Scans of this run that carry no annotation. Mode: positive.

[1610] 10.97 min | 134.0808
134.082:64 121.955:9 121.945:7 121.933:26 121.907:32 121.888:29 121.861:5 121.841:5 92.060:100 91.059:18 78.045:13 78.040:10 78.033:22 78.029:9 78.026:7 78.021:15 78.012:26 78.002:9 77.997:5 77.987:5 77.971:5 77.965:5

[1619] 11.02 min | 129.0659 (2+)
129.066:18 121.929:4 121.909:5 83.061:100 78.036:3 78.013:4 56.050:7

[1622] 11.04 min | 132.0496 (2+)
121.933:4 121.914:4 121.889:4 90.056:100 87.056:4 78.035:4 78.012:3

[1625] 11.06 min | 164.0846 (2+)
164.084:32 121.942:8 121.932:13 121.913:19 121.899:6 121.890:16 121.867:6 120.004:9 118.079:21 117.083:32 117.076:100 99.053:10 89.069:9 88.071:7 88.065:15 78.039:11 78.034:12 78.025:13 78.017:6 78.013:14 78.001:5 62.983:6

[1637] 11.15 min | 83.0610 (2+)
96.756:4 93.759:5 83.061:100 78.046:9 78.041:7 78.035:18 78.030:10 78.022:14 78.013:16 77.999:6 77.994:4 77.989:4 72.820:3 65.181:3 59.710:3 56.050:48 53.058:3

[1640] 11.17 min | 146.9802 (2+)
123.965:100 121.960:11 121.951:11 121.933:36 121.918:35 121.907:49 121.886:42 121.866:10 109.386:14 109.343:10 78.051:10 78.046:17 78.038:20 78.033:37 78.030:15 78.025:27 78.020:15 78.014:24 78.009:13 77.984:10 64.928:45 54.176:11

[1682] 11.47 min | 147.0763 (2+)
130.050:56 123.964:7 121.963:3 121.937:10 121.920:7 121.909:8 121.898:6 121.887:6 109.520:5 101.071:5 84.045:100 78.048:4 78.040:4 78.034:6 78.026:11 78.014:10 78.003:3 56.050:7

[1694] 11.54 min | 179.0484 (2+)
162.022:26 144.012:19 121.954:5 121.940:8 121.929:7 121.915:16 121.904:4 121.896:5 121.886:9 121.868:5 116.017:32 109.500:5 86.991:7 78.047:7 78.040:5 78.035:16 78.028:5 78.023:10 78.013:15 78.003:5 76.022:100 58.996:37

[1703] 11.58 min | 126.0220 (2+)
127.662:4 126.022:100 121.958:5 121.942:6 121.931:14 121.912:25 121.889:18 121.867:7 109.446:3 109.435:4 109.419:4 108.012:62 83.387:3 78.047:7 78.038:10 78.032:6 78.028:4 78.024:16 78.011:16 77.999:6 63.704:3

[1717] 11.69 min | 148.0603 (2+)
131.053:8 130.050:16 121.944:14 121.933:9 121.925:8 121.915:26 121.891:16 121.878:5 109.244:5 102.056:21 85.048:13 84.045:100 78.072:6 78.048:7 78.038:22 78.030:10 78.024:7 78.018:11 78.005:8 77.986:5 77.981:5 56.050:8

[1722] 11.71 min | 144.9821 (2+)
144.983:6 127.491:3 121.966:100 121.944:9 121.933:6 121.919:20 121.900:9 121.890:6 121.882:4 121.871:4 109.304:4 109.285:3 78.072:4 78.060:3 78.051:4 78.039:14 78.034:4 78.027:16 78.017:11 78.008:3 62.930:46 54.191:3

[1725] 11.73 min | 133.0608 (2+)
151.280:11 121.965:10 121.948:15 121.940:43 121.924:28 121.912:58 121.891:40 121.869:18 116.034:11 109.440:18 109.430:10 109.421:12 109.414:11 87.056:33 78.049:18 78.040:23 78.035:34 78.031:11 78.027:44 78.016:42 78.004:15 74.024:100

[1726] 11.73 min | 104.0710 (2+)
121.965:10 121.951:6 121.938:27 121.924:13 121.913:29 121.904:7 121.894:26 121.872:10 108.719:6 87.045:100 86.061:33 78.051:10 78.043:8 78.038:25 78.030:10 78.025:17 78.020:9 78.014:22 78.004:12 69.034:47 62.930:29 60.082:5

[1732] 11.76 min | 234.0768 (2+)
234.077:91 213.447:5 144.993:100 121.957:5 121.942:8 121.932:6 121.926:9 121.916:22 121.896:15 121.878:4 121.866:4 112.074:19 94.755:4 78.049:6 78.042:6 78.037:17 78.029:8 78.024:10 78.019:5 78.013:15 78.003:8 77.992:4

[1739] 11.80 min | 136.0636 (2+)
136.063:17 121.937:8 121.917:9 121.891:9 89.056:100 78.045:3 78.040:3 78.035:7 78.024:6 78.016:5 78.010:3 78.002:3 60.057:7

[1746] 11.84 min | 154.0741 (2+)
154.074:7 136.064:26 107.066:30 89.056:100 60.057:11

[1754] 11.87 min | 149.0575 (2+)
131.054:17 126.696:10 126.686:8 121.940:13 121.927:23 121.909:27 121.895:14 121.884:9 121.870:10 121.028:8 108.618:10 103.059:18 103.052:11 85.048:100 85.042:49 84.045:24 78.044:12 78.035:28 78.024:23 78.017:11 78.012:25 65.039:10

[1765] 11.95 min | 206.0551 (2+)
214.964:5 206.055:42 146.982:100 121.958:4 121.942:4 121.932:11 121.917:10 121.906:7 121.897:6 121.886:8 109.477:4 93.756:4 86.097:21 78.047:5 78.040:7 78.035:12 78.027:6 78.022:4 78.016:6 78.011:9 78.000:4 71.074:5

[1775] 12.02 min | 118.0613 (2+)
121.942:4 121.932:5 121.924:8 121.920:8 121.908:7 121.890:10 118.061:74 101.035:65 100.056:15 89.068:21 78.048:5 78.036:11 78.032:6 78.024:8 78.015:9 78.010:4 78.001:5 76.040:89 73.040:30 72.056:100 60.057:5 55.030:18

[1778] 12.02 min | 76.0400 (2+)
93.944:18 93.750:19 85.893:15 82.210:17 78.052:13 78.047:20 78.042:29 78.037:100 78.027:65 78.021:29 78.013:90 78.002:47 77.989:19 76.040:49 68.415:16 65.486:14 61.675:14 60.338:15 58.066:18 54.176:16

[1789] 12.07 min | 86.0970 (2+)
91.808:4 86.097:99 78.047:11 78.042:9 78.039:5 78.033:18 78.029:7 78.025:16 78.014:20 78.009:10 78.003:9 77.998:5 77.992:4 71.074:100 70.537:4 69.034:7 56.051:13 54.191:4

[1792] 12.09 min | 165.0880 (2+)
165.088:21 121.938:9 121.922:8 121.910:7 121.890:7 121.870:3 118.080:100 102.072:6 100.056:10 89.069:15 88.061:5 78.049:4 78.036:8 78.028:7 78.022:4 78.018:4 78.012:6

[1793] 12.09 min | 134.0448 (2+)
126.989:13 121.960:19 121.947:14 121.937:41 121.923:11 121.913:38 121.895:44 121.875:9 121.834:8 108.875:11 94.372:11 88.040:79 78.047:19 78.041:20 78.035:14 78.028:29 78.023:12 78.018:16 78.013:23 78.004:12 74.024:100 54.179:8

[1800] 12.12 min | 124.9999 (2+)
125.000:86 121.958:8 121.938:21 121.919:19 121.907:11 121.893:22 121.868:8 121.851:5 109.592:4 109.581:7 109.563:6 98.985:100 86.857:4 78.060:4 78.049:11 78.039:11 78.034:13 78.029:13 78.023:15 78.016:10 78.010:13 78.002:8

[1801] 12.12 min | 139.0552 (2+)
135.423:11 126.917:18 121.959:24 121.941:46 121.930:23 121.921:32 121.910:67 121.898:31 121.887:21 121.873:18 108.811:16 92.047:59 78.046:17 78.041:11 78.036:71 78.027:44 78.022:21 78.019:13 78.014:58 78.007:15 78.003:23 77.028:100

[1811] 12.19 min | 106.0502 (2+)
121.944:6 121.917:9 121.899:5 106.050:3 88.040:13 78.042:3 78.036:4 78.029:4 78.014:4 78.004:3 64.928:7 60.045:100

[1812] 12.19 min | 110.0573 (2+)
127.067:4 121.957:7 121.935:19 121.911:17 121.893:16 121.865:3 110.058:3 93.045:9 92.047:14 83.061:10 78.047:12 78.035:17 78.027:3 78.023:8 78.013:15 77.999:6 77.990:3 63.049:100 54.189:4

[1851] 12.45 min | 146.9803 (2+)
127.289:6 123.965:100 121.940:24 121.914:43 121.898:18 121.887:12 121.869:8 121.849:6 120.482:6 109.128:6 104.637:6 94.597:6 93.757:6 78.046:9 78.039:12 78.034:22 78.027:21 78.017:8 78.012:24 78.003:12 72.360:5 64.928:47

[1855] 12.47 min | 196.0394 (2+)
214.575:9 150.034:100 149.031:22 126.846:8 121.946:19 121.935:9 121.923:25 121.905:9 121.894:19 108.753:7 108.011:10 103.026:27 90.001:8 89.037:24 78.049:7 78.044:11 78.038:14 78.034:9 78.031:8 78.026:11 78.017:23 61.003:29

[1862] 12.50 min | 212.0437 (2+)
168.069:35 123.011:80 121.939:15 121.918:21 121.899:12 114.066:14 90.092:88 90.056:15 88.076:24 78.038:16 78.026:12 78.016:14 72.082:76 59.050:21 58.066:100

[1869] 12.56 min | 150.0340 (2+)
150.034:48 121.949:4 121.941:14 121.917:19 121.899:10 121.889:11 121.871:5 121.852:4 109.467:5 109.449:6 108.011:21 103.026:100 94.888:5 90.001:16 78.048:7 78.037:19 78.024:11 78.014:17 78.006:6 78.001:4 61.003:46 59.995:5

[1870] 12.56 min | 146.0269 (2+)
146.028:29 121.964:11 121.941:27 121.924:22 121.917:42 121.898:15 121.887:31 121.870:14 108.739:15 105.001:16 100.022:100 86.991:15 78.046:22 78.040:13 78.035:33 78.028:15 78.022:19 78.018:11 78.014:41 78.004:13 77.998:13 58.996:51

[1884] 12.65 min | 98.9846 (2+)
116.995:5 109.302:1 109.292:1 98.985:100 87.260:1 82.030:1 78.049:2 78.041:2 78.036:3 78.028:3 78.018:2 78.012:2 78.002:2 77.980:1 75.467:1 63.711:1 56.583:1 54.208:1 54.178:1

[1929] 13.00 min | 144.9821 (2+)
144.982:5 127.224:4 121.967:100 121.931:14 121.913:17 121.891:15 121.867:5 109.077:4 93.755:3 78.049:4 78.045:5 78.035:16 78.026:7 78.014:14 78.002:6 77.990:4 62.930:52 54.190:3

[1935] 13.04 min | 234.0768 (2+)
234.077:87 213.437:6 163.004:5 144.993:100 129.102:8 121.953:5 121.928:10 121.915:6 121.905:6 121.886:13 121.868:6 112.074:23 84.082:11 78.047:5 78.043:4 78.035:10 78.030:4 78.027:3 78.023:9 78.013:9 78.008:4 77.999:6

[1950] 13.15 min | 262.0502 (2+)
262.051:100 244.040:14 211.363:5 211.339:3 202.977:58 184.967:12 176.962:49 121.936:8 121.918:8 121.907:6 121.894:5 121.883:4 108.783:3 96.996:3 86.097:36 78.039:4 78.034:8 78.024:7 78.012:8 78.000:3 71.074:10 60.082:8

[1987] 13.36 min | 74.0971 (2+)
94.342:5 83.651:4 78.050:6 78.041:6 78.036:30 78.028:11 78.023:20 78.017:10 78.011:23 78.001:8 74.097:100 66.764:5 55.387:5 54.198:5 54.176:5 52.881:5

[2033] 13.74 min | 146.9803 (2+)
146.982:6 127.253:6 123.965:100 121.957:9 121.938:28 121.930:9 121.921:12 121.910:24 121.898:18 121.887:17 121.874:7 121.865:7 109.105:10 105.954:6 94.574:5 78.049:14 78.040:16 78.035:16 78.025:32 78.014:27 78.002:9 64.928:45

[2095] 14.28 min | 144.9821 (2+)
144.983:6 121.967:100 121.946:4 121.936:13 121.922:4 121.912:13 121.894:13 103.957:3 94.387:3 78.049:8 78.042:4 78.038:15 78.030:6 78.025:10 78.016:10 78.011:4 78.000:4 62.930:46

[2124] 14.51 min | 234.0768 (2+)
234.077:100 213.440:16 144.993:95 127.151:7 127.135:7 121.942:16 121.927:20 121.918:39 121.899:19 121.888:12 121.870:10 112.074:20 109.005:7 108.985:9 78.048:8 78.041:9 78.035:24 78.028:17 78.023:10 78.018:11 78.013:23 78.004:9

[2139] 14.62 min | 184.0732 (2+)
184.073:100 125.000:29 121.935:9 121.929:3 121.926:3 121.921:5 121.910:7 121.901:4 121.890:8 121.871:4 98.985:18 93.758:3 86.097:40 78.046:4 78.039:7 78.034:3 78.025:8 78.017:7 78.011:3 78.001:3 71.074:9 60.082:10

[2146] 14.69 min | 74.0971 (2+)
94.694:2 93.757:2 78.611:2 78.048:5 78.036:15 78.029:5 78.024:10 78.014:13 78.005:2 78.000:4 74.097:100 54.178:2

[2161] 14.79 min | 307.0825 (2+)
275.567:10 235.021:13 231.043:26 212.021:17 179.048:9 177.033:18 130.050:72 121.961:8 121.952:8 121.934:17 121.915:28 121.893:25 85.040:10 84.045:100 78.049:8 78.044:13 78.035:16 78.026:19 78.015:22 78.003:11 76.040:20 76.022:10

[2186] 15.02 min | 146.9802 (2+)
127.429:7 127.404:7 127.394:6 123.965:100 121.941:13 121.931:25 121.911:30 121.897:18 121.886:16 121.872:11 121.863:8 109.245:10 109.218:6 94.695:7 78.046:15 78.036:30 78.026:20 78.021:7 78.013:31 78.008:7 78.000:12 64.928:51

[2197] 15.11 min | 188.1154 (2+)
228.169:34 214.865:33 183.149:69 169.098:31 165.113:45 156.108:48 133.597:73 121.959:39 121.938:87 121.918:82 121.893:100 117.103:52 102.055:60 100.592:71 84.045:93 78.049:36 78.044:33 78.039:34 78.034:53 78.023:36 78.015:77 78.002:41

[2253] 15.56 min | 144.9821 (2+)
144.983:6 127.062:3 121.967:100 121.940:10 121.919:13 121.908:5 121.892:12 121.882:3 108.941:3 78.050:3 78.041:9 78.035:4 78.030:11 78.023:6 78.015:10 78.002:4 62.930:47

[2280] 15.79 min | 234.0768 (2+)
234.077:92 219.544:5 213.439:13 179.710:5 144.993:100 126.813:6 126.801:5 126.791:5 121.957:5 121.942:20 121.926:8 121.915:28 121.906:8 121.896:20 121.874:5 112.074:21 78.049:11 78.042:8 78.036:14 78.029:19 78.018:16 78.009:9

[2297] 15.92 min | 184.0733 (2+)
184.073:100 125.000:26 121.958:8 121.948:12 121.931:24 121.922:11 121.914:29 121.904:9 121.891:25 121.881:9 121.868:9 108.856:9 98.985:17 86.097:48 78.046:9 78.041:14 78.032:19 78.023:23 78.012:28 78.006:9 78.000:10 60.082:9

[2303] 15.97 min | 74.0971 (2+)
94.426:3 94.411:3 82.635:3 78.049:5 78.045:6 78.040:4 78.039:5 78.033:13 78.028:7 78.022:11 78.014:12 78.009:5 78.001:7 77.992:5 74.097:100 67.240:3 54.197:3

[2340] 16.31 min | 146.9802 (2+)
159.201:6 146.981:9 127.031:11 123.965:100 121.962:8 121.943:14 121.932:29 121.912:38 121.898:17 121.886:18 121.872:14 121.862:6 121.828:6 108.907:8 94.404:10 78.048:13 78.038:30 78.033:15 78.027:15 78.014:32 78.002:14 64.928:64

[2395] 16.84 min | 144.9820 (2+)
144.982:7 127.021:3 121.966:100 121.945:4 121.934:12 121.923:3 121.913:14 121.897:9 121.886:4 121.871:4 93.752:3 78.047:5 78.037:13 78.030:5 78.025:10 78.017:5 78.012:6 78.004:6 62.930:52

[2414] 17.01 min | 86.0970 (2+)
98.853:1 95.453:1 94.370:1 94.361:1 94.355:1 86.097:100 82.584:1 78.056:1 78.050:2 78.040:4 78.035:2 78.031:3 78.025:3 78.022:1 78.018:3 78.012:1 78.005:1 69.071:8 54.194:1

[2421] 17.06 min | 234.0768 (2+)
234.077:85 213.436:5 163.003:4 144.993:100 126.923:5 121.961:5 121.940:14 121.929:10 121.922:12 121.897:13 121.885:4 121.872:6 121.847:3 112.074:20 94.323:4 78.049:9 78.040:14 78.034:12 78.030:5 78.017:13 78.011:5 78.004:5

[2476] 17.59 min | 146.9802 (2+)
127.258:8 127.234:8 123.965:100 121.956:9 121.942:20 121.931:17 121.918:35 121.907:12 121.899:11 121.888:25 121.871:9 109.102:10 93.751:8 78.047:14 78.040:9 78.034:19 78.028:19 78.022:11 78.018:14 78.012:27 78.003:13 64.928:53

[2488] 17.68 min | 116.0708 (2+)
121.941:6 121.914:7 121.895:6 116.071:13 78.039:6 78.025:3 78.015:4 70.066:100

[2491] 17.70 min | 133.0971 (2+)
127.081:9 127.054:8 121.962:11 121.944:12 121.933:31 121.915:52 121.893:41 121.868:10 121.844:8 116.071:15 108.938:8 108.929:8 87.256:9 84.667:7 78.046:14 78.038:41 78.032:23 78.028:13 78.016:30 78.010:13 78.004:15 70.066:100

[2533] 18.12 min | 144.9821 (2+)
144.982:3 127.021:5 127.008:3 121.966:100 121.942:10 121.925:4 121.916:18 121.894:14 121.873:4 108.895:5 108.886:3 103.957:3 94.393:4 78.048:5 78.039:12 78.031:5 78.026:11 78.015:13 78.004:6 62.930:51

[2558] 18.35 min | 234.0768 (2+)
234.077:93 213.439:4 213.417:3 144.993:100 126.962:4 121.940:12 121.932:3 121.915:11 121.896:10 121.875:3 112.074:25 78.050:5 78.043:4 78.037:8 78.030:6 78.023:6 78.019:4 78.013:7 78.004:4

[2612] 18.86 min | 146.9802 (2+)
126.782:9 123.965:100 121.957:15 121.943:11 121.933:17 121.918:31 121.907:10 121.898:19 121.887:19 121.868:13 108.694:8 84.082:11 78.049:16 78.044:8 78.036:27 78.031:19 78.028:8 78.023:18 78.013:25 78.003:14 77.981:8 64.928:47

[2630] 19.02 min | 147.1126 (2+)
130.087:16 126.951:10 121.963:10 121.945:18 121.935:13 121.926:28 121.914:36 121.900:11 121.890:10 121.875:10 108.845:9 108.827:8 84.081:100 78.051:9 78.043:22 78.037:22 78.033:22 78.026:27 78.014:19 78.006:9 78.001:9 77.994:7

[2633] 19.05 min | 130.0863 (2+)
130.086:17 121.963:4 121.943:8 121.924:10 121.913:6 121.899:10 121.874:4 84.081:100 78.043:6 78.037:6 78.032:3 78.027:8 78.020:5 78.014:4 56.050:3

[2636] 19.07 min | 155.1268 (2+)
155.127:4 137.104:30 121.936:8 121.915:10 121.900:5 121.889:4 121.874:3 90.095:100 78.048:3 78.038:10 78.027:8 78.013:6 78.006:3 60.058:5

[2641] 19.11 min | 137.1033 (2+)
137.104:20 121.962:3 121.942:6 121.931:7 121.910:8 121.895:11 121.885:4 121.869:4 90.095:100 78.050:4 78.046:4 78.040:4 78.034:8 78.024:7 78.016:8 78.010:4 78.003:4 60.058:8

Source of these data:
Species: Mus musculus
Instrument: Thermo Q Exactive HF hybrid Orbitrap
Study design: Mouse pancreatic cancer cells were treated with the glutamine antagonist DON, its pro-drug DRP-104, or vehicle to study effects on cellular metabolism. The design compares treated and vehicle cells by untargeted HILIC LC-MS metabolomics.
Material: cultured cells
Treatment: vehicle (control)
Sample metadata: vehicle: Vehicle; chromatography: HILIC; SeQuant ZIC- pHILIC (150 x 2.1mm, 5um)
Project: Targeting Pancreatic Cancer Metabolic Dependencies through Glutamine Antagonism.
Accession: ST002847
